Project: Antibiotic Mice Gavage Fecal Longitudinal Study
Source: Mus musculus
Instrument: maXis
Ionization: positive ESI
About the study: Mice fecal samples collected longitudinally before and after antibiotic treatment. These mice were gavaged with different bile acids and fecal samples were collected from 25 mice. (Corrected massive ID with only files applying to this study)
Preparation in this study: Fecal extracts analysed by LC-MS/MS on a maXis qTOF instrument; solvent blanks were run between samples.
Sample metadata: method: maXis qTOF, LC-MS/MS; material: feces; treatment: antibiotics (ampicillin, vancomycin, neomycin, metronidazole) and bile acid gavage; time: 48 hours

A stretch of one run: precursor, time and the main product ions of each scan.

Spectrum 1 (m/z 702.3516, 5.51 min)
108.0114 5
140.1127 6
149.1271 5
163.1154 6
165.0905 100
167.0709 14
180.1026 6
191.1836 5
193.0831 5
199.0738 8
213.1271 6
215.1350 9
222.0826 10
249.2224 6
263.1360 7
292.1585 9
303.2725 5
311.1075 6
318.1560 5
323.1543 6
341.1136 7
341.1807 6
372.2012 6
374.2030 5
374.2367 20
375.2309 7
411.0372 5
448.1574 7

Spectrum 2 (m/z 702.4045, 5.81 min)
116.0742 8
123.0756 4
148.0006 5
175.1483 5
176.1071 5
188.9708 4
201.1612 4
201.1878 5
202.0919 4
209.1594 4
215.1798 4
232.0866 4
232.1141 4
252.1485 5
261.1655 5
272.0996 4
287.1780 6
299.1382 4
324.2361 4
333.1800 100
334.1845 20
359.1615 4
402.2325 4
446.2559 6
447.2561 4
474.2693 12
587.3433 4
700.3986 4

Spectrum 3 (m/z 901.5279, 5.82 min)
147.1109 23
148.1189 4
177.0537 4
187.1092 4
217.1341 4
219.1377 4
229.1558 4
247.1197 5
305.2457 3
341.1850 4
359.2670 13
401.1556 4
425.2693 5
452.2542 14
491.1822 4
506.3372 7
528.2281 4
556.3099 3
567.3090 10
568.3182 7
589.1722 4
589.2124 6
589.3012 100
589.3807 6
590.3011 21
591.3192 5
669.3949 5
780.4965 5

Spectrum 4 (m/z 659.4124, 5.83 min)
107.0522 4
112.0407 3
124.1243 3
140.0688 4
147.0513 3
150.0986 4
161.9888 4
165.0903 9
187.0533 4
187.1078 4
205.1879 4
219.1729 7
226.0864 4
236.1701 4
254.1615 5
273.1322 5
283.1503 4
338.2446 4
481.3305 5
482.3368 5
483.2918 4
483.3463 4
485.3226 6
485.3557 4
625.3604 4
656.4049 3
657.3926 11
659.4126 100

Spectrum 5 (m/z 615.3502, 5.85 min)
105.0709 8
135.1183 10
151.0781 18
161.0956 9
165.0943 16
170.0983 10
173.0760 8
175.0634 12
177.0606 8
177.1305 8
191.1041 10
196.1442 12
199.0174 9
205.1169 10
214.0652 12
217.1979 8
225.1381 8
227.1799 8
246.1778 8
285.2712 8
299.1380 21
305.1682 8
333.1850 9
418.3342 9
439.3164 100
440.3147 22
441.3186 18
615.3433 59

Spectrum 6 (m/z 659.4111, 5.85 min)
121.1050 7
125.0948 5
145.1071 7
147.0425 6
147.0829 6
151.1178 6
166.0939 5
173.1318 7
177.0536 8
177.0922 6
232.1726 5
270.2340 5
277.2081 6
294.2119 7
367.2520 7
410.3517 6
411.3344 8
412.3235 5
429.3320 6
458.3701 5
467.2445 5
473.3206 6
479.2768 5
481.3219 11
482.3442 6
555.2832 5
657.3882 7
659.4111 100

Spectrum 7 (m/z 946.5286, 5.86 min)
116.0714 21
229.1545 40
263.1390 100
264.1439 13
315.1725 39
412.2212 34
413.2341 15
428.2541 30
438.2393 13
456.2521 23
462.2359 65
464.2452 12
497.3120 32
525.3130 42
526.3212 22
541.3430 17
551.3316 21
559.2729 13
569.3353 52
570.3362 23
577.3010 50
578.3043 19
603.3135 25
684.3933 14
716.3960 57
717.4142 19
831.4639 68
832.4634 26

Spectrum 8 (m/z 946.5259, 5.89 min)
116.0718 17
229.1492 15
263.1383 100
287.1760 18
315.1700 53
384.2275 26
412.2208 38
428.2509 33
438.2424 17
456.2510 24
462.2382 65
497.3035 17
525.3038 41
541.3418 20
542.3422 12
559.2901 16
569.3304 86
570.3354 17
575.3248 12
577.3058 51
578.2983 20
603.3151 27
684.4006 13
716.4003 42
717.4207 17
718.3919 23
831.4632 47
832.4703 16

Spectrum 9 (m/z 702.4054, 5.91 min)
229.1555 6
287.1776 11
315.1741 4
333.1811 100
334.1852 21
361.1794 5
446.2659 6
474.2652 8
587.3504 3

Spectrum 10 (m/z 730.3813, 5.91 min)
120.0796 10
126.0056 11
126.0222 64
139.0770 9
151.0738 100
175.0756 35
175.1093 42
177.0944 14
189.1229 24
191.1080 32
205.1194 13
217.0849 13
247.0928 23
273.2546 9
291.0246 8
291.0861 30
291.2713 24
334.2051 14
360.2189 9
371.1331 9
404.2807 30
411.3389 13
416.2813 35
429.3336 45
461.2433 10
536.3359 10
537.3443 14
554.3531 44

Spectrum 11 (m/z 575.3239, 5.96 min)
95.0873 4
121.1048 3
124.1139 11
135.1163 4
141.0207 5
158.0980 10
165.0937 7
172.1168 15
173.1258 3
177.0548 4
192.1093 3
201.1724 3
206.0990 13
229.1562 7
271.1808 100
272.1865 22
283.1536 3
299.1749 32
300.1754 8
319.1839 17
320.1902 6
321.1880 4
347.1795 11
383.3112 4
399.2493 23
400.2520 8
401.2419 5
412.2678 3

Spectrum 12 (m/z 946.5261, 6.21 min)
229.1545 36
263.1393 85
287.1738 17
315.1688 49
384.2314 19
412.2234 59
428.2533 38
438.2410 19
456.2499 28
462.2380 100
463.2444 24
497.3094 18
525.3047 52
526.3065 16
541.3356 39
569.3313 87
570.3351 22
577.2989 93
578.3031 30
603.3193 25
640.3671 17
684.3926 25
716.4020 67
717.4020 33
718.3889 25
831.4642 58
832.4676 30
946.5318 15

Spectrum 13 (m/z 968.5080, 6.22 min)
111.0502 2
133.0612 4
143.0805 2
161.1301 2
165.0989 2
207.0655 2
221.1538 3
231.1672 2
243.1466 2
244.1014 2
294.0807 2
313.2793 4
370.2896 3
400.2755 2
410.1432 2
431.2682 2
479.1703 2
522.2817 3
532.3340 2
549.2673 3
550.2628 3
858.2492 3
871.4583 2
924.4589 3
924.5225 4
927.4786 3
950.4553 2
968.5104 100

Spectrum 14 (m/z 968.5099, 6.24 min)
133.0609 4
163.0666 3
181.1175 3
199.1499 3
203.0527 3
258.1073 3
314.1684 3
399.1969 3
410.2628 3
445.3065 3
454.2273 3
501.3178 3
521.2853 4
556.2469 4
594.4710 3
595.2870 4
654.3464 3
853.4355 3
924.4740 5
925.4942 10
968.5197 100

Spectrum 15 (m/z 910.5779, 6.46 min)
104.1067 26
207.0648 3
211.1468 3
215.1538 3
263.1424 3
284.1329 3
351.2494 4
483.2527 18
520.3360 12
521.3461 7
542.3234 100
543.3218 26
544.3314 4
609.4811 3
697.5034 3

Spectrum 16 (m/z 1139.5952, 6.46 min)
104.1075 7
184.0736 11
520.3385 100
521.3425 21
522.3345 9
542.3216 20
543.3174 3

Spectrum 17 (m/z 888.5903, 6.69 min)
104.1069 20
459.2477 20
518.2654 5
518.3223 100
519.3239 25
520.3311 3

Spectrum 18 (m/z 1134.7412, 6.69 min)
496.3384 100
497.3435 30
498.3481 5
518.3218 28
519.3270 5

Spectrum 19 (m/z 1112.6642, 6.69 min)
184.0727 8
496.3397 100
497.3428 26
498.3392 5
518.3258 16
519.3350 8

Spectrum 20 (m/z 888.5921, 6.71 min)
104.1057 17
147.8255 3
223.0779 3
237.1663 3
259.2052 3
277.2184 4
363.2870 3
459.2489 18
460.2496 6
461.2910 3
496.3391 4
518.3247 100
519.3228 22
520.3494 4
695.3170 5

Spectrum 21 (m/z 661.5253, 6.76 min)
104.1063 4
109.0992 5
123.1177 10
135.1188 3
137.1311 7
145.1049 5
147.1147 7
161.0987 3
173.1208 6
179.1397 8
187.1430 5
195.1349 4
243.2127 11
260.9933 3
261.2248 32
279.2306 100
280.2350 12
293.2505 3
297.2459 23
298.2386 7
311.2649 5
329.2670 7
459.2490 5
465.3716 5
482.3726 3
483.3860 7
485.3650 18
486.3661 5

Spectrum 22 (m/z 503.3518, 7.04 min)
86.0949 11
104.1048 7
124.9905 6
140.1096 6
145.0480 6
147.0418 6
174.0632 6
181.0304 19
184.0678 22
186.0777 6
193.1567 7
240.0952 17
241.1558 7
252.0791 6
276.1611 6
289.0708 5
297.0852 6
300.9438 7
319.1285 7
434.3171 5
462.2697 5
503.3537 100

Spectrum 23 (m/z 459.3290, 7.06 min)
81.0732 5
91.0528 8
95.0857 10
97.1022 5
109.1009 8
121.1009 9
127.0554 5
130.0683 5
135.1159 7
136.9345 6
137.1382 7
144.0931 8
149.1364 6
157.0995 5
159.1195 7
167.1210 5
173.1275 7
178.0695 5
181.9104 5
210.1137 5
249.8032 5
311.0736 5
339.2448 8
399.2734 6
406.3058 5
411.3242 5
437.1984 5
459.3302 100

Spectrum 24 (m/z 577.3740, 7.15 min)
107.0595 4
127.0861 4
137.0605 100
151.0769 10
161.0586 17
163.0720 13
165.0885 4
177.0893 72
178.0954 11
189.0953 7
191.1074 23
202.0607 16
203.0692 40
203.1788 5
204.0740 5
205.1290 5
233.0792 17
234.1101 4
259.0581 8
277.0707 20
278.0797 6
279.0867 9
301.1406 8
367.3324 6
385.3551 4
466.3487 6
541.3593 5
575.3932 6

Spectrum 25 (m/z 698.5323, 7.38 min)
346.2697 100
347.2203 9
347.2722 20
349.2322 3
375.2497 26
376.2555 4

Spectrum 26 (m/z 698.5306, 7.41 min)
121.0668 5
343.2219 4
346.2705 100
347.2208 16
347.2726 27
348.2266 3
348.2781 8
349.2623 4
375.2521 26
376.2504 10
695.4620 3
695.5085 4
696.5054 7

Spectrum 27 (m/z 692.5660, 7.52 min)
82.0708 5
95.0868 5
109.1044 12
110.1058 5
118.0726 6
122.1043 5
123.1185 10
126.0879 5
137.1309 8
165.1335 7
187.1331 5
199.1814 5
203.1775 5
223.1654 10
243.2103 5
261.2221 16
279.2321 100
280.2346 14
293.2455 8
297.2398 18
298.2483 10
311.2596 16
317.1779 5
329.2767 14
330.2726 6
466.1195 5
579.3112 5
689.4364 8

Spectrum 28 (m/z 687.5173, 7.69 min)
95.0821 4
161.1362 4
211.1345 3
213.1085 3
277.2199 3
278.2180 4
331.2274 6
333.2399 100
334.2442 29
335.2370 5
377.2657 48
378.2688 6

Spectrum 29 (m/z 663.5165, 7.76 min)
309.2406 49
310.2413 5
362.2796 3
377.2029 4
377.2656 100
378.2708 33
649.2960 3
661.4094 4
661.4601 4

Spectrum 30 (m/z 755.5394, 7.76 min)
184.0723 38
185.0703 4
337.2729 3
377.2645 19
378.2632 9
401.2648 100
402.2663 29
403.2506 4

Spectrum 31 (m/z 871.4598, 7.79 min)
99.0769 4
146.0611 4
147.0537 7
160.9114 8
162.9118 16
232.1003 4
244.1349 7
377.2665 100
378.2708 31
379.2760 6
468.2952 5
485.3184 4
515.3136 5
519.2752 9
549.2753 5
596.1998 4

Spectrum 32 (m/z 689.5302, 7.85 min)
335.2539 18
336.2581 4
377.2646 100
378.2670 17
379.2771 4

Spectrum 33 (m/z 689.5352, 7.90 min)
87.0370 6
101.0632 7
164.9167 6
165.1267 7
169.1262 5
202.1693 10
264.2629 7
277.2074 5
315.1994 5
331.2284 16
332.2289 12
335.2565 36
336.2533 8
347.1854 5
377.2685 100
378.2692 20
381.2178 5
393.2289 5
395.2563 6
444.3978 6
483.2475 6
623.4501 5
631.3986 5

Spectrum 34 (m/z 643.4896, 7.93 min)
83.0912 5
113.0978 4
159.0908 3
165.0902 13
166.1030 6
203.1448 4
206.1649 3
237.1890 4
245.2409 4
277.2138 5
308.2365 3
331.2253 100
332.2261 26
333.2436 5
335.2609 19
362.0402 3
431.3875 4
435.3519 4
465.3731 9
469.3671 4
471.3764 8

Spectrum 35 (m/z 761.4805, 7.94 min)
177.1137 4
184.0239 4
184.0727 85
185.0732 5
186.0847 3
225.1619 3
285.1298 4
314.0510 3
331.2182 6
332.2304 3
335.2684 3
398.2537 3
407.2814 3
431.2716 4
455.2983 3
459.2797 3
664.4199 5
761.4784 100

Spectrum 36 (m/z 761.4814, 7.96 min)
120.0786 3
130.0952 3
133.0853 7
140.0908 4
147.1123 3
184.0719 100
207.1347 3
213.1266 3
217.1998 3
285.1277 4
333.2787 3
377.2577 4
395.1302 3
404.2828 5
619.2631 3
664.4209 6
665.4227 5
719.4384 3
761.4841 89

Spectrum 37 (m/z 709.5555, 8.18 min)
280.2373 3
353.2682 100
354.2645 14
355.2675 7
377.2659 17
379.2817 92
380.2824 17
707.4754 3

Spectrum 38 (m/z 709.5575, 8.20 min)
353.2665 100
354.2714 17
377.2691 4
379.2824 80
380.2843 18
381.2898 3

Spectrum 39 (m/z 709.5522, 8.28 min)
101.0593 6
181.1194 5
184.0720 11
196.0678 6
213.1099 6
245.1174 6
271.1832 6
291.2044 6
319.2166 8
333.2405 8
340.2600 6
351.2468 23
353.2679 96
354.2694 10
377.2638 12
379.2832 100
380.2762 8
692.4847 7
705.4501 5
706.4535 12
706.5124 9
707.4359 7
709.5520 11

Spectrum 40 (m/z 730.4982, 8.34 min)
89.0617 6
103.0821 5
133.0897 5
157.0863 6
178.1138 5
184.0756 13
185.0735 5
191.1272 6
271.9051 5
306.2081 4
306.2808 100
307.2867 15
366.1875 6
371.1788 6
376.2828 4
377.2631 36
378.2694 9
379.2798 69
403.2197 7
438.2515 5
727.4236 9

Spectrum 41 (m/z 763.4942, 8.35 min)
86.0939 4
89.0626 5
113.0579 6
133.0827 4
147.1017 9
177.1135 8
184.0302 5
184.0738 100
203.0926 6
213.0488 6
333.2066 8
341.3033 5
366.1984 5
373.2624 5
405.2966 6
406.3027 5
437.2547 7
540.3288 5
594.4460 6
668.4628 5
761.5020 9
763.5038 80

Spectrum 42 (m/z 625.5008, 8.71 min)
99.0800 4
107.0865 4
115.0948 4
135.1208 3
149.1346 3
161.1275 3
163.1523 4
177.1058 5
191.1239 3
206.0549 4
215.1790 4
223.1773 3
261.2233 4
279.2367 11
393.9745 5
394.9682 3
413.9824 6
416.9436 4
426.2685 3
477.9934 13
478.9973 4
540.0123 16
541.0103 7
558.0035 3
558.0352 6
621.9358 12
622.0292 100
623.0325 30

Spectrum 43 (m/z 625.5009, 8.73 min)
246.9820 5
261.2236 3
279.2317 8
289.9391 3
292.9261 4
297.0910 3
455.9873 4
477.9899 5
540.0099 18
540.9999 4
558.0138 6
621.9506 4
622.0260 100
623.0327 27

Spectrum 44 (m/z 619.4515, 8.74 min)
131.0696 10
167.9779 13
233.1576 11
242.1976 11
265.9456 17
266.2011 14
266.9318 12
287.9390 18
289.9422 16
291.9346 10
292.9224 12
351.9554 16
356.1495 11
356.9438 11
393.9686 55
413.9707 22
425.8628 12
455.9954 22
475.9969 24
477.9835 62
493.9720 12
540.0000 100
541.0101 29
558.0119 57

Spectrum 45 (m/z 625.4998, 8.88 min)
111.0853 3
125.9909 4
145.1099 3
186.9583 3
192.9592 3
245.9374 5
297.1041 3
352.9584 3
354.1712 4
413.9662 5
415.9802 5
416.9726 4
475.9971 6
540.0095 13
558.0306 4
621.9240 3
622.0289 100
622.5049 4
623.0390 23

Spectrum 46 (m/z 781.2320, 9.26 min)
102.0903 6
103.0831 6
116.0743 7
117.0893 10
129.0849 7
133.0866 9
147.1035 17
168.0908 6
175.1323 19
181.1181 7
184.0733 100
189.1148 9
195.1225 6
197.0885 6
205.1435 9
233.1553 6
233.1752 10
263.1490 7
272.1598 5
273.1746 5
297.2416 5
317.2227 6
353.2162 6
355.0772 6
462.2602 5
541.3738 6
764.5151 5
778.5844 5

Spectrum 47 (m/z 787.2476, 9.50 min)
89.0624 8
99.0807 4
108.0840 9
117.0909 26
133.0872 6
147.1016 5
157.1257 7
159.1374 6
175.1358 8
177.1087 5
184.0729 100
185.0745 23
191.1282 5
231.1635 4
233.1722 14
235.1615 6
273.1550 5
291.2121 10
292.2242 5
373.2088 4
447.3056 5
483.3502 5
506.3372 8
563.3901 7
738.5108 5
773.5501 4
784.5817 13
785.5914 7

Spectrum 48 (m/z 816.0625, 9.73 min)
105.1118 7
133.0850 7
140.0588 6
147.1039 13
159.1360 8
175.1365 19
184.0714 100
185.0745 13
194.1255 12
206.1320 8
212.9303 6
215.1537 11
233.1649 8
244.1784 7
270.1783 6
291.2132 7
307.2093 6
385.2692 11
447.2891 7
505.3313 13
506.2591 7
563.3740 7
621.4049 5
796.5554 5

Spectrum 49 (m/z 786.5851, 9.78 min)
87.0427 8
101.0943 8
108.0887 8
115.0744 23
117.0908 47
132.1072 6
137.1105 9
157.1248 13
159.1335 13
175.1338 60
184.0738 100
185.0705 7
185.1181 6
190.8992 6
204.1398 9
215.1616 12
217.1881 6
233.1754 76
234.1750 13
291.2140 21
309.2312 20
349.2605 17
409.3007 7
425.3105 11
465.3379 6
505.3430 7
783.5913 6
784.5837 23

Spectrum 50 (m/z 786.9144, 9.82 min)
87.0478 6
101.0797 7
101.0961 6
115.0727 25
117.0933 18
124.0936 8
147.1012 9
159.1383 6
175.1327 49
176.1391 10
177.1126 6
184.0734 100
190.9008 8
215.1632 6
233.1731 49
234.1839 9
273.2076 14
291.2185 13
349.2601 9
406.2835 6
407.2813 6
445.2909 6
447.2886 8
448.3062 8
465.3511 8
605.5282 6
784.5226 6
784.5814 27

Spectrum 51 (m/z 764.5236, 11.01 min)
117.0910 21
157.1214 26
175.1312 23
186.1242 28
215.1418 18
216.9223 12
233.1714 20
244.1659 22
247.8301 19
255.1556 14
267.1766 12
286.8621 12
313.1973 12
351.2319 18
380.2411 18
389.2389 13
409.2687 34
438.2866 30
447.2895 28
467.3006 20
496.3302 30
496.8283 18
506.3425 13
525.3544 32
563.3911 11
621.4196 16
737.5176 12
764.5261 100
